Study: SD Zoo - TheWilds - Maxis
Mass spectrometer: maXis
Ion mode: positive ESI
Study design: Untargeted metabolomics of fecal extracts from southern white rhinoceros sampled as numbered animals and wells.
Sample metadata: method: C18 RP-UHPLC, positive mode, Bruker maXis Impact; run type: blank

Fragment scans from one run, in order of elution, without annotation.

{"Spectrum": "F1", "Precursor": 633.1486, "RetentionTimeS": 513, "masses": [633.151, 330.165, 329.158, 327.136, 311.145, 286.020, 267.123, 256.123, 255.121, 225.070, 223.095, 209.077, 205.044, 197.079, 181.082, 177.090, 137.055, 123.042], "heights": [100, 5, 9, 7, 4, 4, 4, 5, 9, 4, 4, 5, 4, 5, 6, 5, 7, 11]}

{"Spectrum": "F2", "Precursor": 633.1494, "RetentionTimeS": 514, "masses": [633.149, 329.153, 313.165, 311.143, 271.110, 255.118, 253.136, 239.128, 237.111, 224.061, 223.092, 211.094, 209.077, 197.076, 195.100, 183.064, 181.083, 123.042], "heights": [100, 10, 5, 4, 4, 6, 5, 5, 4, 4, 4, 5, 5, 4, 4, 5, 6, 12]}

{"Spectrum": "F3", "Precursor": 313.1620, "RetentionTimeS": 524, "masses": [313.162, 251.124, 237.107, 183.062, 181.084, 138.065, 123.080, 123.041, 88.074, 87.046], "heights": [22, 23, 21, 39, 100, 37, 29, 38, 19, 28]}

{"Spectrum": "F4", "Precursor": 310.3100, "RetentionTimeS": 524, "masses": [310.308, 275.284, 237.107, 223.095, 221.114, 205.088, 194.103, 193.083, 183.065, 181.083, 135.117, 88.076], "heights": [49, 42, 45, 56, 54, 45, 43, 60, 82, 100, 42, 52]}

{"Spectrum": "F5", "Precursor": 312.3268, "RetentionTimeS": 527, "masses": [312.326, 253.141, 214.211, 186.183, 183.063, 181.083, 179.072, 166.091, 165.051, 123.083, 123.039, 121.060, 116.108, 102.091, 97.103, 97.066], "heights": [100, 3, 3, 4, 5, 11, 4, 2, 3, 4, 3, 5, 3, 8, 2, 4]}

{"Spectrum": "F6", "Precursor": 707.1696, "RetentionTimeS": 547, "masses": [707.169, 705.363, 399.203, 369.184, 357.073, 329.158, 325.168, 265.109, 237.112, 235.093, 223.094, 197.081, 195.102, 184.894, 183.061, 179.068, 137.057, 123.042], "heights": [100, 4, 3, 6, 4, 5, 4, 4, 4, 3, 4, 7, 4, 4, 3, 5, 6, 8]}

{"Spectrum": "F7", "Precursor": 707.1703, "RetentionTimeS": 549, "masses": [707.170, 705.476, 705.406, 705.355, 425.227, 329.156, 291.158, 255.124, 251.123, 237.114, 235.095, 209.077, 197.079, 195.098, 193.083, 184.886, 137.057, 123.042], "heights": [100, 7, 8, 10, 6, 14, 6, 13, 6, 8, 6, 6, 13, 8, 6, 7, 7, 11]}

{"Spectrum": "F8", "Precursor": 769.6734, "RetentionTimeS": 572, "masses": [769.674, 435.280, 385.185, 329.158, 269.139, 255.124, 247.012, 237.108, 229.002, 214.984, 213.007, 210.991, 197.011, 194.997, 181.085, 179.001, 137.058, 123.043], "heights": [100, 8, 9, 8, 9, 9, 19, 15, 22, 11, 18, 10, 14, 9, 9, 10, 13, 11]}

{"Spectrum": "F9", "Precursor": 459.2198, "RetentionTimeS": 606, "masses": [329.154, 269.138, 255.120, 253.140, 251.128, 237.111, 221.116, 211.096, 197.077, 195.099, 183.063, 181.083, 179.067, 165.054, 138.064, 137.058, 123.042, 121.061], "heights": [26, 52, 100, 18, 18, 34, 24, 17, 60, 23, 70, 46, 24, 24, 21, 65, 85, 26]}

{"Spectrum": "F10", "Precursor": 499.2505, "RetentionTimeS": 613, "masses": [499.256, 497.272, 369.188, 309.166, 295.151, 293.172, 255.119, 237.109, 235.129, 223.092, 197.076, 195.100, 193.086, 181.082, 179.067, 158.964, 137.056, 123.042], "heights": [41, 30, 53, 34, 65, 34, 69, 91, 49, 36, 52, 38, 33, 85, 28, 34, 54, 100]}

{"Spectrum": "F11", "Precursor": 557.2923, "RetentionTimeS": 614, "masses": [557.292, 555.281, 329.156, 313.162, 311.144, 295.148, 255.120, 253.140, 251.126, 239.087, 209.080, 197.077, 195.100, 193.083, 181.083, 138.063, 137.057, 123.042], "heights": [28, 21, 20, 35, 30, 23, 42, 20, 24, 25, 23, 40, 51, 20, 54, 23, 41, 100]}

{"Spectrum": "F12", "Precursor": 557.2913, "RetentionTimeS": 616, "masses": [557.291, 311.147, 295.154, 283.116, 255.120, 251.126, 237.109, 235.130, 209.080, 197.079, 195.100, 193.084, 183.065, 181.084, 179.067, 165.054, 137.057, 123.042], "heights": [33, 24, 45, 28, 45, 31, 36, 31, 31, 31, 50, 25, 26, 100, 23, 24, 67, 75]}

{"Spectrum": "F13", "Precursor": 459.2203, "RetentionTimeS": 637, "masses": [457.236, 329.156, 269.134, 267.121, 255.119, 253.141, 237.113, 197.079, 195.099, 193.081, 183.063, 181.083, 179.066, 165.051, 138.063, 137.057, 123.041, 121.063], "heights": [15, 32, 42, 17, 80, 21, 16, 55, 20, 22, 54, 63, 18, 20, 17, 58, 100, 20]}

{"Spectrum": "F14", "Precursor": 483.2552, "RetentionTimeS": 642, "masses": [483.251, 481.240, 295.151, 255.119, 251.125, 237.110, 235.130, 223.093, 209.077, 197.078, 195.099, 193.082, 183.064, 181.083, 179.067, 163.073, 137.057, 123.042], "heights": [32, 35, 43, 31, 32, 54, 34, 36, 33, 25, 46, 33, 23, 74, 28, 24, 33, 100]}

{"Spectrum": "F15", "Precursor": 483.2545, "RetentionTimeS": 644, "masses": [483.254, 351.179, 295.151, 293.173, 293.135, 277.140, 251.124, 237.110, 235.128, 223.095, 209.080, 195.100, 181.084, 179.068, 177.088, 137.056, 123.042, 121.062], "heights": [41, 36, 48, 29, 33, 28, 28, 100, 38, 44, 41, 30, 80, 29, 28, 42, 83, 28]}

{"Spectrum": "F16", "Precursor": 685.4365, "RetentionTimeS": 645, "masses": [685.436, 385.184, 369.190, 329.155, 311.150, 295.151, 255.122, 237.109, 226.952, 216.923, 209.078, 197.077, 195.097, 193.083, 183.061, 181.084, 137.059, 123.041], "heights": [100, 2, 2, 3, 2, 2, 3, 2, 2, 2, 2, 2, 1, 1, 2, 4, 2, 3]}

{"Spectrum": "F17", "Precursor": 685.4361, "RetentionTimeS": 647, "masses": [685.437, 683.439, 381.188, 329.157, 325.163, 311.147, 295.157, 267.120, 255.122, 253.104, 251.127, 237.109, 209.079, 197.079, 195.101, 181.084, 137.058, 123.042], "heights": [100, 1, 1, 4, 1, 1, 1, 1, 1, 1, 1, 2, 2, 1, 1, 2, 2, 4]}

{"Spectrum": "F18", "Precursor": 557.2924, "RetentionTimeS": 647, "masses": [557.292, 351.178, 329.157, 313.163, 311.148, 297.131, 295.151, 255.120, 237.109, 235.132, 223.096, 211.094, 197.079, 195.100, 181.083, 165.052, 137.056, 123.042], "heights": [33, 33, 31, 45, 42, 32, 44, 51, 66, 36, 46, 48, 43, 66, 93, 31, 45, 100]}

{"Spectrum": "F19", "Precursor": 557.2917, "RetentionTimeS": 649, "masses": [557.297, 313.163, 311.146, 295.152, 267.120, 255.119, 239.125, 237.111, 223.094, 221.116, 209.077, 197.078, 195.100, 181.084, 179.067, 177.085, 137.058, 123.042], "heights": [37, 28, 28, 34, 24, 39, 24, 48, 33, 23, 32, 37, 82, 100, 26, 24, 31, 89]}

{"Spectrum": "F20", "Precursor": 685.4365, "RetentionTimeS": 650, "masses": [685.436, 683.337, 385.184, 341.158, 329.157, 323.145, 295.150, 267.123, 255.120, 237.109, 197.079, 195.102, 193.085, 181.083, 137.057, 123.042], "heights": [100, 1, 1, 1, 2, 1, 1, 1, 2, 1, 1, 1, 1, 1, 1, 1]}

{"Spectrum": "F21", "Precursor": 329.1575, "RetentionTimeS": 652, "masses": [329.156, 327.178, 256.127, 255.120, 239.088, 237.111, 225.074, 197.078, 183.063, 181.083, 179.067, 165.052, 139.072, 138.063, 137.058, 123.040, 121.063, 90.980], "heights": [50, 11, 14, 100, 10, 8, 8, 52, 51, 45, 9, 16, 8, 13, 40, 38, 24, 8]}

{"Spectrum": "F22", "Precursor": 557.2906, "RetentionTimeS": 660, "masses": [557.290, 555.283, 311.149, 295.151, 281.137, 269.136, 255.120, 251.127, 239.126, 237.110, 235.128, 223.093, 209.077, 197.079, 195.098, 181.084, 137.057, 123.042], "heights": [32, 36, 63, 42, 33, 33, 57, 36, 37, 76, 39, 34, 31, 60, 54, 100, 70, 100]}

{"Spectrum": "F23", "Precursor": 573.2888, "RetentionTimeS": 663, "masses": [571.304, 329.158, 325.161, 311.145, 295.151, 283.113, 267.118, 255.120, 253.141, 239.126, 237.111, 209.077, 197.078, 195.100, 193.083, 181.084, 137.057, 123.042], "heights": [19, 48, 21, 22, 34, 22, 21, 45, 22, 19, 46, 23, 59, 42, 20, 60, 44, 100]}

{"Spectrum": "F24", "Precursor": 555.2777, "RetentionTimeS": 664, "masses": [552.633, 351.177, 311.147, 309.165, 307.150, 295.153, 255.119, 237.109, 235.129, 223.094, 197.078, 195.098, 193.083, 183.062, 181.083, 137.056, 123.042, 121.063], "heights": [43, 28, 31, 26, 27, 43, 41, 56, 35, 33, 39, 42, 24, 26, 63, 24, 100, 25]}

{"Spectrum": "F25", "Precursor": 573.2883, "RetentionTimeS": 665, "masses": [369.188, 329.156, 311.148, 295.154, 255.121, 253.144, 251.125, 239.126, 237.110, 223.095, 211.094, 209.080, 197.077, 195.100, 183.064, 181.084, 137.057, 123.042], "heights": [26, 58, 36, 36, 48, 28, 23, 30, 45, 26, 32, 29, 60, 60, 29, 68, 48, 100]}

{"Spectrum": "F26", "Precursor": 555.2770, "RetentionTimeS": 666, "masses": [555.283, 552.633, 351.180, 313.159, 295.150, 255.121, 251.126, 239.124, 237.110, 235.132, 223.095, 209.078, 197.077, 195.098, 183.065, 181.084, 137.057, 123.042], "heights": [26, 42, 28, 29, 44, 37, 33, 30, 56, 40, 37, 43, 38, 52, 38, 82, 36, 100]}

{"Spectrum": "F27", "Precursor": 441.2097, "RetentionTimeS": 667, "masses": [439.227, 311.147, 295.155, 267.120, 255.120, 251.124, 237.144, 237.110, 235.130, 197.079, 195.098, 193.083, 183.062, 181.084, 179.066, 137.057, 123.042, 121.061], "heights": [35, 34, 27, 29, 59, 30, 28, 74, 34, 53, 45, 30, 34, 51, 31, 27, 100, 37]}

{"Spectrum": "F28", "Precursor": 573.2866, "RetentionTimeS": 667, "masses": [329.157, 313.161, 311.145, 309.165, 295.151, 269.137, 267.120, 255.121, 253.142, 211.094, 209.077, 197.080, 195.100, 183.062, 181.084, 179.066, 137.057, 123.043], "heights": [57, 29, 25, 28, 50, 25, 29, 64, 34, 33, 29, 35, 55, 29, 75, 31, 52, 100]}

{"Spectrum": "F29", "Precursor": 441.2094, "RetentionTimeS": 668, "masses": [439.229, 311.147, 267.121, 255.120, 237.146, 237.110, 235.130, 223.093, 197.079, 195.099, 193.084, 183.063, 181.083, 179.068, 177.089, 137.057, 123.041, 121.063], "heights": [29, 24, 23, 80, 28, 62, 24, 24, 44, 31, 24, 47, 64, 23, 32, 45, 100, 25]}

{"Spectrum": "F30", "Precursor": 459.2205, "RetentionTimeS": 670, "masses": [329.157, 269.138, 267.123, 255.122, 253.139, 237.111, 209.078, 197.078, 195.100, 193.084, 183.063, 181.083, 179.066, 165.054, 138.063, 137.058, 123.042, 121.062], "heights": [32, 35, 20, 77, 21, 27, 18, 50, 27, 29, 51, 59, 27, 22, 20, 70, 100, 24]}

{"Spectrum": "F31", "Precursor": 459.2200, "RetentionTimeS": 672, "masses": [459.224, 329.157, 325.161, 269.135, 255.120, 253.143, 211.091, 209.079, 197.078, 195.100, 183.063, 181.083, 179.069, 177.090, 165.051, 137.057, 123.042, 121.063], "heights": [20, 44, 18, 71, 100, 18, 17, 22, 59, 18, 61, 48, 21, 23, 20, 51, 76, 31]}

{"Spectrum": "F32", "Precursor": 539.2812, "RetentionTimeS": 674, "masses": [539.283, 537.265, 299.306, 295.152, 293.138, 283.282, 282.280, 281.297, 277.142, 237.109, 235.130, 223.094, 209.078, 195.098, 181.085, 179.068, 137.057, 123.042], "heights": [21, 29, 19, 40, 23, 27, 100, 18, 17, 35, 15, 18, 22, 17, 35, 21, 21, 49]}

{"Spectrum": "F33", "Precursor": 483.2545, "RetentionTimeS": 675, "masses": [483.259, 481.276, 481.247, 351.179, 295.150, 293.137, 251.122, 237.110, 223.094, 209.078, 195.098, 193.084, 181.083, 179.068, 177.088, 163.072, 137.057, 123.042], "heights": [54, 32, 37, 44, 70, 33, 36, 61, 32, 40, 49, 36, 57, 36, 40, 29, 30, 100]}

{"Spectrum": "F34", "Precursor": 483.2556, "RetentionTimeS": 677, "masses": [483.255, 295.151, 255.119, 253.104, 237.110, 235.130, 223.094, 209.078, 197.078, 195.101, 193.084, 181.084, 179.067, 177.090, 163.072, 137.057, 123.041, 121.063], "heights": [36, 42, 32, 20, 60, 28, 54, 32, 33, 40, 29, 48, 28, 22, 25, 29, 100, 24]}

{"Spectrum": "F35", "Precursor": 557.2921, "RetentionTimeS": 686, "masses": [557.293, 555.279, 313.159, 311.147, 295.151, 255.119, 253.106, 251.128, 239.126, 237.110, 235.130, 223.094, 209.079, 197.079, 195.101, 181.085, 137.057, 123.042], "heights": [28, 24, 31, 23, 33, 65, 27, 22, 26, 47, 22, 29, 34, 37, 50, 64, 23, 100]}

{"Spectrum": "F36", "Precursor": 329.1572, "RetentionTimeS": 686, "masses": [329.156, 327.179, 256.128, 255.120, 239.087, 237.108, 225.075, 197.078, 183.063, 181.084, 139.072, 138.061, 137.057, 125.022, 123.041, 121.063, 95.048, 90.977], "heights": [32, 19, 12, 100, 18, 11, 15, 78, 98, 41, 14, 12, 27, 15, 51, 31, 10, 12]}

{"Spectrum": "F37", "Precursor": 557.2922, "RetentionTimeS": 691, "masses": [557.291, 555.302, 313.161, 311.147, 295.155, 293.135, 255.121, 251.126, 237.111, 235.129, 223.093, 209.077, 197.077, 195.099, 183.062, 181.084, 137.058, 123.042], "heights": [53, 30, 40, 52, 54, 38, 38, 38, 62, 39, 42, 41, 52, 42, 37, 94, 49, 100]}

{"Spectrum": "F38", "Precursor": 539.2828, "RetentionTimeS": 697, "masses": [539.278, 537.310, 537.269, 295.152, 293.137, 282.280, 277.138, 267.119, 237.110, 235.132, 223.093, 209.079, 197.077, 195.100, 193.081, 181.084, 137.056, 123.041], "heights": [42, 31, 25, 41, 27, 40, 28, 36, 57, 43, 41, 39, 29, 39, 34, 80, 33, 100]}

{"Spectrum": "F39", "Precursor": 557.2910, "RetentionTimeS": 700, "masses": [557.289, 555.276, 313.163, 311.145, 295.152, 255.122, 251.126, 237.110, 235.132, 223.093, 211.095, 209.078, 197.080, 195.098, 193.084, 181.083, 137.058, 123.042], "heights": [33, 31, 53, 49, 48, 60, 35, 79, 36, 43, 36, 56, 35, 49, 32, 80, 54, 100]}

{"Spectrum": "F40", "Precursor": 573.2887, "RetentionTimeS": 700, "masses": [573.293, 369.182, 329.158, 313.162, 311.145, 295.151, 269.136, 267.123, 255.119, 253.142, 237.110, 209.078, 197.078, 195.100, 181.084, 179.067, 137.059, 123.042], "heights": [30, 21, 75, 35, 26, 39, 31, 23, 67, 30, 52, 23, 47, 40, 87, 25, 44, 100]}

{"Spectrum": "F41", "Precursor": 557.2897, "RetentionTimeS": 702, "masses": [557.296, 329.158, 311.146, 295.153, 255.119, 253.106, 239.121, 237.108, 223.092, 209.076, 197.080, 195.099, 193.084, 181.083, 179.104, 177.088, 137.058, 123.041], "heights": [39, 32, 28, 56, 52, 25, 26, 57, 27, 42, 48, 35, 32, 93, 25, 31, 44, 100]}

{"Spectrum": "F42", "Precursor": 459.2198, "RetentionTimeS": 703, "masses": [329.157, 295.149, 269.135, 255.121, 237.111, 211.095, 209.080, 197.078, 195.097, 183.064, 181.084, 179.068, 165.051, 164.081, 138.065, 137.058, 123.042, 121.063], "heights": [37, 17, 60, 81, 24, 16, 17, 54, 25, 51, 55, 18, 16, 18, 22, 70, 100, 33]}

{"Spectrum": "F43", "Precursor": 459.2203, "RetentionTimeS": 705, "masses": [329.156, 325.162, 269.135, 255.121, 253.141, 251.127, 237.110, 197.079, 195.098, 193.085, 183.062, 181.084, 179.068, 165.052, 138.065, 137.057, 123.042, 121.063], "heights": [53, 22, 34, 84, 24, 21, 22, 51, 24, 27, 54, 57, 22, 32, 34, 83, 100, 37]}

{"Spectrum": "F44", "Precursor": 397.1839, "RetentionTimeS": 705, "masses": [397.183, 267.122, 255.117, 251.128, 237.110, 223.094, 209.080, 207.099, 197.079, 195.098, 193.084, 183.063, 181.083, 177.088, 165.051, 137.057, 123.041, 121.063], "heights": [24, 49, 23, 20, 54, 42, 100, 49, 29, 22, 42, 24, 45, 25, 21, 21, 70, 29]}

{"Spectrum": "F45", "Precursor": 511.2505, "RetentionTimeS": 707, "masses": [511.246, 509.264, 325.163, 295.151, 283.262, 267.120, 256.266, 237.109, 235.131, 223.093, 221.113, 209.080, 205.086, 197.079, 193.084, 181.083, 137.057, 123.042], "heights": [30, 24, 25, 25, 21, 54, 24, 59, 20, 27, 22, 66, 23, 31, 48, 52, 31, 100]}

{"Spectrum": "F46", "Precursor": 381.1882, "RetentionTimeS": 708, "masses": [381.186, 379.172, 295.153, 293.133, 267.122, 255.120, 251.125, 237.109, 223.094, 209.078, 193.082, 181.083, 179.105, 179.068, 163.072, 137.057, 123.042, 121.064], "heights": [79, 41, 29, 23, 26, 35, 30, 42, 47, 81, 72, 45, 60, 25, 30, 33, 100, 52]}

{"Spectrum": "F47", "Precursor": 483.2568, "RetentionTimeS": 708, "masses": [483.257, 481.235, 353.191, 351.179, 295.151, 255.121, 237.110, 235.130, 223.095, 209.079, 195.099, 193.084, 181.083, 179.106, 179.069, 177.088, 137.058, 123.042], "heights": [33, 25, 39, 37, 58, 38, 87, 32, 39, 49, 67, 34, 65, 28, 25, 34, 32, 100]}

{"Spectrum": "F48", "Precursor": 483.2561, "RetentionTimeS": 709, "masses": [483.255, 481.269, 481.238, 295.154, 293.137, 255.119, 237.110, 235.130, 223.094, 221.115, 209.077, 197.078, 195.100, 183.061, 181.083, 177.089, 137.059, 123.041], "heights": [46, 33, 42, 49, 28, 39, 70, 52, 64, 46, 54, 44, 36, 30, 64, 33, 48, 100]}

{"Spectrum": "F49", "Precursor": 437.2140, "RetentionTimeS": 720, "masses": [437.208, 435.233, 307.153, 293.136, 267.121, 251.126, 237.109, 223.095, 209.080, 207.100, 205.084, 194.086, 193.084, 181.083, 179.069, 177.090, 137.057, 123.042], "heights": [55, 25, 20, 25, 30, 40, 43, 26, 51, 23, 27, 20, 64, 27, 27, 34, 34, 100]}
